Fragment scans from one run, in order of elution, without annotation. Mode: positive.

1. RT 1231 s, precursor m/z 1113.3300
1077.2112 999
1028.7946 854
1053.1344 667
1094.9142 616
1055.7773 609
1095.7347 560
1053.7797 497
996.0985 482
655.5486 479
1092.2393 469
1028.0332 408
633.1445 402
943.4454 389
1054.8379 384
983.6862 359
871.6345 342
1072.3204 319
1103.9103 316

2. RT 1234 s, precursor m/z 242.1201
224.0085 999
182.1467 503
225.1266 311
200.1473 296
206.1431 151
207.1021 149
196.1324 144
186.0867 135
106.1199 120
149.0023 78
183.0919 71
169.1101 63
194.0750 63
121.8906 61
199.0890 59
122.9349 58
130.0755 50
153.1565 42

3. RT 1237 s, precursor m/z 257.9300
240.2201 999
241.2115 862
197.2222 459
239.0992 418
229.0720 397
111.1175 278
213.2010 248
199.1166 207
216.0923 190
182.0532 180
210.9889 170
198.1148 157
181.1287 155
169.8713 154
221.1169 153
227.1821 138
159.0363 132
128.1355 130

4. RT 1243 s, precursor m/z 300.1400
283.0348 999
282.2187 644
240.0603 414
258.0768 230
242.0328 138
208.0058 77
264.2151 72
106.1155 62
245.0051 60
153.0386 59
254.1971 57
200.0480 52
241.0530 47
272.1377 43

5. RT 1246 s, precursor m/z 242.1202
224.1136 999
182.0776 455
200.0185 174
225.1714 152
196.1949 123
184.1089 116
169.0905 101
223.2359 99
98.0942 85
81.0509 62
181.1984 58
144.9999 43
156.2025 42
138.0291 42

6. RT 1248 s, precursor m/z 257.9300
241.1512 999
240.0841 520
239.1030 177
197.1185 135
212.0861 131
183.1077 110
205.1985 95
215.1559 81
198.0981 71
229.0589 66
223.1325 64
221.1694 50
187.1243 49
144.0709 48
213.2296 46
216.9391 45
228.0598 44
171.1225 44

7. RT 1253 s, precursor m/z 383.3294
365.2638 999
327.1416 655
323.1469 400
366.4107 129
295.2315 126
301.1912 124
157.0351 121
163.1216 99
247.2161 99
137.0862 96
324.2381 92
253.1091 89
341.1231 88
122.9967 83
179.0457 83
325.2293 82
251.1378 80
347.2263 79

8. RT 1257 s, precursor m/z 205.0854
148.9354 999
187.1288 181
104.1340 101
164.0747 48

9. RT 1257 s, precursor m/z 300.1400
282.1988 999
283.2751 587
239.2144 324
240.2952 184
126.0699 159
206.9261 158
189.1941 129
212.1719 113
123.1026 100
95.1110 82
241.0992 80
152.0435 65
246.0685 61
142.1676 61
101.0148 60
243.0811 58
259.1496 56
258.1831 54

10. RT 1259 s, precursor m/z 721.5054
661.5334 999
704.5626 626
703.6228 511
702.8523 364
663.2684 270
685.0745 264
591.1653 207
636.0558 195
675.2469 178
607.4589 164
605.4936 160
636.8837 156
559.5035 153
475.2378 142
712.5282 139
443.2124 138
660.7851 136
533.4319 135

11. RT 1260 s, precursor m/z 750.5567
663.3265 999
732.6069 274
733.5667 163
690.5370 144
692.4697 132
607.3663 125
664.3567 110
665.1251 108
715.0591 102
731.6661 92
687.5494 84
718.1929 48
665.9505 48
614.1837 46
676.6147 45
686.4911 45

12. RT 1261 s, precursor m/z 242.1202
224.1782 999
182.0880 471
200.1353 376
225.2222 367
206.2520 236
142.1332 186
123.1140 149
223.0013 147
167.9805 128
102.9878 124
183.1130 113
111.0138 113
168.9971 107
199.1548 105
98.1273 103
207.0805 102
158.0867 101
80.9932 100

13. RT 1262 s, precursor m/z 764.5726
102.1274 999

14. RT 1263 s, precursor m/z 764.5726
746.5611 999
747.5340 737
706.3723 401
745.6704 271
679.1641 268
748.4908 171
729.6583 169
728.8481 148
633.1287 105
634.3887 101
663.4564 100
704.7909 93
734.6454 87
716.2954 87
590.4677 83
685.4649 71
507.2495 65
602.6315 65

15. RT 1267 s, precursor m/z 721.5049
703.6037 999
704.5494 674
661.4297 403
465.2573 383
531.2255 363
662.5927 345
665.3360 339
685.8528 304
521.5392 298
562.1887 258
663.4575 238
591.2501 225
584.9067 208
459.3480 203
658.1487 174
241.1391 173
344.9290 155
195.1631 148

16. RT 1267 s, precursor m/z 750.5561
663.4411 999
690.1647 275
732.6386 204
665.1912 193
620.6100 145
715.5161 135
686.4327 125
494.3688 122
731.7039 115
284.2870 113
733.5253 113
666.3522 93
560.3463 91
329.1753 84
649.4507 81
691.4684 80
458.0691 77
497.1188 71

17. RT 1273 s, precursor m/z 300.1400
282.2136 999
283.2265 983
169.1945 320
240.0117 319
195.0839 316
114.0358 280
193.9053 192
254.2656 173
245.0927 166
188.0803 141
272.0874 131
222.9486 120
266.1506 119
242.2216 109
156.0124 96
137.0027 91
213.0375 90
240.7658 85

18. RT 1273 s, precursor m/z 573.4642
554.3498 999
123.0417 570
555.3549 545
109.1005 287

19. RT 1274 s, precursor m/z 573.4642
555.4120 999
556.4401 521
515.3698 429
554.5126 305
513.0746 291
488.0349 234
489.0532 220
564.7053 207
537.4479 198
468.4512 182
497.3525 154
384.3551 132
443.3060 132
382.9696 132
499.2676 125
527.2781 123
485.3051 123
514.2651 123

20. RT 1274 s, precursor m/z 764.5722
102.1274 999
746.4182 336
679.5960 56
217.8199 50
343.8728 46
300.0802 44
357.1369 44
375.8108 42
405.1114 41
134.0262 41
201.8014 41
390.2783 41
745.7054 41
714.0627 41
346.1560 41

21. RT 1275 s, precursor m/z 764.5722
746.5496 999
747.4739 801
679.0121 239
704.4662 216
706.4837 194
729.6957 180
745.7578 177
728.6326 148
748.5067 140
679.7772 115
705.5107 99
674.4305 89
760.0592 78
701.2998 75
633.4439 75
686.7090 68
507.2115 67
734.1801 65

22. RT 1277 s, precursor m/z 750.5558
663.3203 999
732.5525 452
715.5986 331
733.4996 281
690.5799 273
665.1400 249
714.3708 184
687.3026 156
691.3064 148
692.6551 147
731.6502 118
685.6069 107
664.1857 101
703.3618 93
632.1630 80
405.1620 79
676.3079 75
697.6624 75

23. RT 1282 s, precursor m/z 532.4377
515.3990 999
514.5166 568
346.2535 222
345.2789 143
472.1633 134
473.1248 108
292.2759 94
371.1786 82
291.2850 71
497.2583 71
447.1323 68
448.0475 54
513.8321 51
274.2683 47
474.2751 44
273.3011 43
496.2582 42
523.4522 41

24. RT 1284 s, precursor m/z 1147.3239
1113.0547 999
822.4437 353
561.4952 340
357.1425 327
355.2126 284
429.9047 253
445.1347 247
531.4772 225
578.1424 223
1095.7035 209
1130.9741 174
1111.7673 153
285.1623 131
343.0795 125
429.0962 123
1066.1478 90
741.7383 87
806.6722 82

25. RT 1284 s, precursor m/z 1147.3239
1112.3280 999
430.1110 607
429.2187 539
356.1025 271
355.2128 262
281.0861 240
503.2813 215
296.0932 202
504.1479 194
1111.2017 194
823.3446 164
1087.7102 126
326.9849 123
1060.1985 107
286.0129 102
325.2479 99
1094.7838 82
371.2301 81

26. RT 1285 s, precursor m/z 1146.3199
1111.1716 999
429.0786 328
341.0412 325
1110.5016 196
354.9807 168
1109.1576 159
445.1135 141
1085.8699 121
1129.1660 103
915.8422 83
267.1504 83
503.1024 74
1015.6941 69
371.0320 69
281.1628 67
593.1782 64
896.5115 59
519.0252 59

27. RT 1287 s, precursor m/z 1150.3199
1115.3647 999
1065.2482 191
1054.5842 145
282.2836 134
1131.6940 133
432.2240 132
431.0477 131
429.2108 127
430.0209 110
1114.3123 91
1121.9889 90
355.2065 85
1060.6248 75
268.0044 71
1058.4751 56
1099.1337 45
1032.4122 44
1104.6945 42

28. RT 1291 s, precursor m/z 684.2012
341.0175 999
359.0285 674
355.0699 670
221.0844 464
429.0884 422
149.0448 274
225.0428 253
281.0511 184
285.0096 169
400.9843 169
239.0950 132
299.0615 122
147.0656 96
207.0322 93
266.9988 90
475.0030 76
223.0638 69
418.9947 44

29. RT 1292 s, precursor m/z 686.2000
343.0153 999
341.0174 929
361.0257 686
221.0842 647
357.0674 646
359.0284 612
355.0695 593
149.0448 488
342.0177 484
431.0862 480
225.0427 347
360.0287 339
356.0699 317
429.0882 241
281.0510 215
223.0797 201
285.0097 199
402.9824 178

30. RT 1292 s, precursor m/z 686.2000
431.0875 999
429.0969 443
430.1119 343
357.1063 184
355.0911 133
343.1327 98
341.0515 95
356.0957 82
342.0810 46

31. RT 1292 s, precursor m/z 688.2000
343.0153 999
361.0261 722
357.0676 698
221.0843 478
344.0158 456
345.0135 389
149.0448 377
223.0808 374
342.0181 340
431.0869 336
341.0177 336
433.0865 300
359.0614 293
358.0681 290
356.0709 256
362.0269 255
363.0240 252
225.0432 250

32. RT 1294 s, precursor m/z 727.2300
709.9120 999
708.9038 551
710.6533 528
642.1776 505
653.3378 471
717.3081 377
669.2304 339
698.5200 307
706.9996 287
210.9362 264
536.3535 262
683.7094 218
692.5831 217
685.3418 195
626.4729 190
699.6414 170
369.1058 160
409.4914 151

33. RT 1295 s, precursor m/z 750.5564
663.4731 999
732.6972 783
665.1780 574
692.3927 539
731.9090 509
715.5820 417
733.5665 330
687.2932 245
690.7928 216
714.7374 211
690.0148 208
740.5350 161
741.8828 143
662.5950 131
744.4493 117
605.2885 112
494.0268 110
562.1080 109

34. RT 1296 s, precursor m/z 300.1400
283.2826 999
282.3258 834
240.0795 596
259.1300 454
199.8698 354
265.2299 312
226.0833 268
145.0677 223
182.1633 220
223.1587 212
245.9496 187
258.1914 183
152.1136 179
146.1690 151
139.8305 135
239.2299 132
155.0836 123
197.2535 121

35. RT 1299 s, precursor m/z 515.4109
329.1929 999
347.2056 112
142.9237 111

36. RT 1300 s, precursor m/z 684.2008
341.0175 999
355.0699 674
359.0284 646
221.0843 441
429.0882 394
149.0448 288
225.0428 233
281.0512 179
285.0096 155
400.9844 149
239.0951 143
299.0615 135
207.0324 97
266.9986 92
147.0655 90
475.0026 79
223.0636 64
418.9953 46

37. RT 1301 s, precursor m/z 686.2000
343.0153 999
341.0170 968
357.0669 832
221.0841 718
355.0690 705
359.0281 640
361.0256 634
342.0181 566
431.0856 565
149.0447 558
225.0425 439
356.0703 341
360.0291 333
223.0802 325
429.0877 280
281.0504 251
402.9801 218
430.0882 201

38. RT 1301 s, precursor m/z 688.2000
343.0147 999
361.0266 670
357.0669 659
344.0155 459
221.0840 445
345.0146 427
223.0805 405
149.0445 399
342.0191 385
431.0868 378
359.0636 324
358.0677 311
360.0289 309
341.0166 306
363.0240 306
362.0245 305
433.0847 287
432.0873 235

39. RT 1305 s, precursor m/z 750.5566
732.5068 999
663.3861 513
733.5515 417
715.6297 379
664.9118 364
692.4245 269
731.4746 209
687.4556 162
689.6779 138
690.5796 138
714.7623 134
647.5624 125
479.3310 125
686.4626 120
669.4012 116
676.3641 113
691.6171 112
662.4164 105

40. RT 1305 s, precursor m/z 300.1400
283.1277 999
207.0471 472
282.1824 422
240.1840 360
96.8656 315
237.1355 275
283.7595 272
168.1504 247
254.1700 246
188.1337 228
144.9489 217
241.8373 215
197.1902 213
133.0806 199
240.9325 195
125.0211 182
88.1087 180
226.1062 155

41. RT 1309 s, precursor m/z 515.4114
329.1560 999
142.9220 116
347.1577 109

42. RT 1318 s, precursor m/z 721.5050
661.3020 999
703.6080 864
704.5973 412
702.7636 379
636.1869 250
685.6586 230
591.4500 220
663.4171 189
689.4052 174
694.5884 160
665.5682 137
643.5482 130
595.3729 129
659.4461 126
675.6367 114
605.4617 112
664.5881 107
677.5300 103

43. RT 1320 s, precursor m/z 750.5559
663.4722 999
732.6464 791
733.5797 623
692.3320 613
665.1827 531
690.4127 414
731.6923 352
687.4271 200
529.2364 153
691.3827 137
714.0115 135
714.9091 131
673.9633 131
494.2404 122
629.3460 112
693.1471 112
632.5086 106
652.5951 105

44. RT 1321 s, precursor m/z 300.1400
283.0569 999
282.0132 456
186.0521 252
168.0138 251
257.1645 205
258.1073 195
239.9194 177
245.0138 149
269.9179 139
237.9756 132
93.0168 124
239.1080 121
225.9489 113
148.1642 106
204.9418 104
254.0965 103
114.0913 103
137.1240 102

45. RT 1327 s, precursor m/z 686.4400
431.0404 999
668.5587 511
429.0875 474
669.4832 443
430.0833 393
357.0172 161
667.6094 153
355.0429 144
356.1198 116
656.4667 103
657.4929 94

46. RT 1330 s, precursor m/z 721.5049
661.4398 999
703.4997 962
636.2747 485
702.6075 270
704.4398 248
685.5093 240
605.0775 223
694.4630 165
663.2770 152
660.3066 150
633.5037 133
591.3591 118
647.4797 94
635.6441 93
686.5656 92
448.3059 90
465.2311 90
387.2440 88

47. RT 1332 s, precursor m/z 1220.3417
1185.8624 999
503.0428 277
428.9307 274
1184.8065 263
1136.6366 213
356.0990 191
354.9881 185
519.1204 184
325.9284 168
516.0142 125
732.8300 111
504.1503 103
280.9178 102
1169.6132 95
492.5391 94
310.0315 83
1203.7770 83
941.7490 66

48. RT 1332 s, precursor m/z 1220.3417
1185.2817 999
503.0583 751
1184.6649 519
429.1033 453
1184.0403 427
354.9919 331
1183.0071 183
1202.8468 149
445.0714 145
324.9491 141
280.9568 130
724.6158 99
768.4337 85
769.5389 81
267.1786 80
1106.9004 72
1135.7271 71
1168.1115 69

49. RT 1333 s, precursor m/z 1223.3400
1187.8337 999
1188.4661 567
1205.8008 477
896.6512 447
343.1567 340
356.2060 313
1125.5648 229
1108.8569 229
681.2774 210
805.6030 193
791.3701 169
372.1668 167
667.4369 166
284.1772 157
662.4357 151
307.3651 144
727.6367 134
504.0201 111

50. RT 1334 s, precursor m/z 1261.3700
1252.1500 999
1243.1659 838
892.8281 770
1125.2233 729
1207.7612 728
922.5570 671
1001.7168 666
1055.7123 584
1176.3414 554
1048.8250 521
1126.3003 512
897.1219 463
945.6723 421
1154.6091 398
913.7978 370
760.0292 370
912.4099 359
926.8810 331

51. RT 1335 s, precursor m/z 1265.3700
1205.5361 999
1246.9863 682
1220.8988 596
973.6726 502
958.6180 472
1248.0704 353
1177.3088 310
807.3688 299
1219.8070 258
1091.8864 200
1151.8472 170
906.0831 124
437.0356 124
1117.8757 114
403.1026 98
336.9477 45

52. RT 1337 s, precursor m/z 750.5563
732.7117 999
663.3256 684
692.3237 597
665.4529 582
733.5436 440
687.5563 404
690.6602 385
715.4340 334
731.7742 327
689.9869 301
714.3806 284
723.6727 244
664.5838 232
704.4437 191
600.3541 145
697.9767 140
713.6190 138
465.2938 137

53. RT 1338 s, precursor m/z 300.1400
283.1476 999
282.1138 473
81.0117 182
241.2645 103
265.0981 99
226.1585 78
268.9490 75
258.9606 73
113.0913 66
186.1365 60
272.1880 59
183.0539 53
240.1235 51
94.0884 51
121.0027 50
244.9898 46
191.0359 46
238.3019 45

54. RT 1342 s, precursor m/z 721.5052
661.3965 999
703.6268 935
704.5294 461
636.1472 340
685.7460 292
702.5975 275
694.4678 266
663.5748 259
647.3980 192
595.4889 159
591.4671 139
643.6371 129
684.9580 123
658.0138 121
475.2999 120
637.0524 119
662.6837 108
605.4293 97

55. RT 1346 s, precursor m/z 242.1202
224.1293 999
182.0408 927
225.1220 337
206.0683 301
183.1595 301
200.0979 300
169.0630 203
197.1413 159
164.9974 112
196.1874 106
169.9926 106
214.2562 96
168.0691 93
184.0117 82
186.1233 74
138.0721 63
98.1347 59
123.0002 56

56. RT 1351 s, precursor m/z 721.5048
703.3932 999
661.4250 840
704.4305 378
694.6308 338
636.4073 268
663.3815 217
685.5500 182
675.4937 181
595.3550 147
647.4062 117
643.6427 114
605.1771 90
676.4773 89
633.5334 85
372.1927 81
662.5461 81
419.3091 79
547.4915 78

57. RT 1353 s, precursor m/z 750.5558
732.6160 999
663.3182 731
690.4547 611
723.4348 407
715.5751 405
665.4088 400
733.4444 319
687.4633 272
689.5558 271
714.6377 267
691.5602 254
731.7944 237
692.5571 230
707.2818 197
676.5956 167
704.7115 130
574.4183 124
620.4785 118

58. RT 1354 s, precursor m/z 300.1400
283.0811 999
282.1086 530
240.8979 513
245.0731 300
148.9680 266
240.0663 256
139.0644 235
254.2157 233
199.1074 210
264.1452 203
157.0844 161
242.0550 124
238.9521 109
272.0902 104
137.9307 98
210.0644 84
255.2475 82
114.0812 81

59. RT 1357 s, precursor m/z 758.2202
281.0508 999
341.0173 737
299.0613 680
149.0447 619
415.0364 587
221.0842 491
359.0282 490
355.0696 467
225.0426 268
429.0878 202
147.0655 201
239.0948 162
344.9763 137
326.9657 121
285.0094 98
207.0322 95
475.0031 74
266.9986 64

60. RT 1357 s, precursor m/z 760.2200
281.0508 999
149.0446 840
221.0841 602
299.0610 582
341.0172 581
283.0480 500
417.0340 492
343.0153 467
359.0286 392
357.0670 350
361.0255 348
282.0514 344
355.0692 334
225.0427 312
415.0359 307
301.0588 306
342.0173 290
147.0654 246

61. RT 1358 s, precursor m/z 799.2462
781.6640 999
780.7103 589
547.2776 579
739.7337 500
765.6635 300
714.2783 254
753.6884 230
782.5453 202
763.4539 158
737.8066 149
724.9536 140
643.0078 138
669.0618 137
752.4525 130
660.8645 128
740.9744 126
736.6241 125
699.5682 125

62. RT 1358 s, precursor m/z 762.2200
149.0446 999
283.0481 880
281.0508 705
343.0150 682
301.0584 634
299.0610 525
221.0840 521
282.0514 504
417.0340 501
361.0254 474
357.0674 418
151.0415 391
223.0805 391
342.0175 366
300.0616 361
341.0176 355
419.0325 327
147.0655 309

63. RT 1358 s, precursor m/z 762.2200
507.0145 999
282.9551 912
504.9888 854
505.9877 615
281.9932 615
280.9914 593
430.9624 500
432.9895 381
431.9667 347
283.9576 345
300.9334 265
284.9567 240
430.0310 219
504.0605 199
342.9252 182
356.9464 137
503.0878 122
416.9796 115

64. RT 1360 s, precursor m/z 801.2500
783.7213 999
740.7009 642
782.7021 640
765.5385 502
739.6261 402
712.6910 361
548.3900 285
726.5333 238
713.6555 230
392.0902 226
564.3223 221
741.8384 219
563.2086 208
547.4084 172
774.8677 172
601.5154 171
656.1146 167
594.6408 165

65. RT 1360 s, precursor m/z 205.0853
148.9394 999
187.0940 112
105.0946 75
163.9378 75

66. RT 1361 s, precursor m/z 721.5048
661.3725 999
703.6400 644
636.4064 392
702.7367 300
685.4409 258
704.5624 237
663.2632 195
694.7015 193
647.4243 128
591.5098 113
531.0059 102
686.8867 98
643.5781 94
665.4351 91
589.5095 89
675.4116 85
607.4771 81
489.3199 75

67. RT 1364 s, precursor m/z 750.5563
732.6268 999
663.2880 785
733.5886 570
665.0092 474
690.5133 386
731.9500 267
692.4955 261
687.5109 248
715.6878 234
723.6520 178
691.5141 155
689.6724 150
688.9294 127
741.3033 119
714.8899 119
652.6180 114
674.3940 101
721.6415 97

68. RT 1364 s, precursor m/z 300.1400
283.2795 999
282.2623 625
240.1723 420
241.0873 321
114.1001 303
228.9266 263
212.1906 197
245.1852 191
242.1525 139
254.2148 124
123.9132 122
159.1015 113
263.9496 97
221.1082 89
232.2041 88
295.8748 85
222.2100 76
125.1495 75

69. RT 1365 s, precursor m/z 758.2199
281.0508 999
341.0171 717
299.0611 672
149.0446 593
415.0363 584
359.0282 502
221.0841 486
355.0694 461
225.0427 273
429.0876 186
147.0655 181
344.9756 128
239.0947 127
207.0322 104
285.0089 101
326.9662 94
475.0026 86
266.9991 69

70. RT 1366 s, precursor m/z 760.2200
281.0508 999
149.0447 742
341.0170 660
299.0605 577
221.0840 538
283.0473 487
359.0284 474
417.0348 452
343.0147 439
415.0355 390
282.0512 384
357.0670 355
355.0685 342
361.0256 335
225.0429 320
147.0654 320
300.0618 263
301.0598 255

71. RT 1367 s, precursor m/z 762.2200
282.9560 999
744.5698 946
505.0584 937
506.9837 830
505.9910 816
280.9467 696
282.0569 627
745.5745 615
431.0914 593
743.5056 527
432.9998 488
343.0412 380
432.0250 368
677.3528 350
283.9994 331
701.5205 306
430.1450 292
504.0300 289

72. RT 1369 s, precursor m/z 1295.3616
1261.2230 999
1277.9214 568
355.1237 522
1260.3462 407
1050.6316 361
685.4664 316
429.3597 278
344.0187 221
1261.9745 204
503.1586 203
1278.9589 202
1165.9222 201
282.0305 182
741.7963 181
1256.9604 155
341.0308 143
965.3824 134
281.0240 133

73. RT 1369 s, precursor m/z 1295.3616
355.0737 999
1260.2626 881
341.1338 553
429.3289 546
504.2019 359
356.2618 345
1140.0768 344
1006.9283 340
1237.1974 332
430.1872 311
851.8164 283
446.1257 277
810.8904 268
913.4637 239
280.9913 182
503.0582 168
1259.1482 166
1235.1824 159

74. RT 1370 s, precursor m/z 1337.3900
1252.6541 999
910.4373 641
1237.8070 619
1218.6187 585
1206.9617 547
1318.7068 485
1208.0836 439
1277.2178 403
1279.3083 331
384.9127 325
967.7986 303
1084.9407 283
1292.9803 278
1051.7324 276
909.7683 273
812.6287 266
1251.5671 239
607.5882 217

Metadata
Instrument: LTQ Velos ETD
Method: LC-MS/MS lipidomics positive mode
Run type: blank
Project: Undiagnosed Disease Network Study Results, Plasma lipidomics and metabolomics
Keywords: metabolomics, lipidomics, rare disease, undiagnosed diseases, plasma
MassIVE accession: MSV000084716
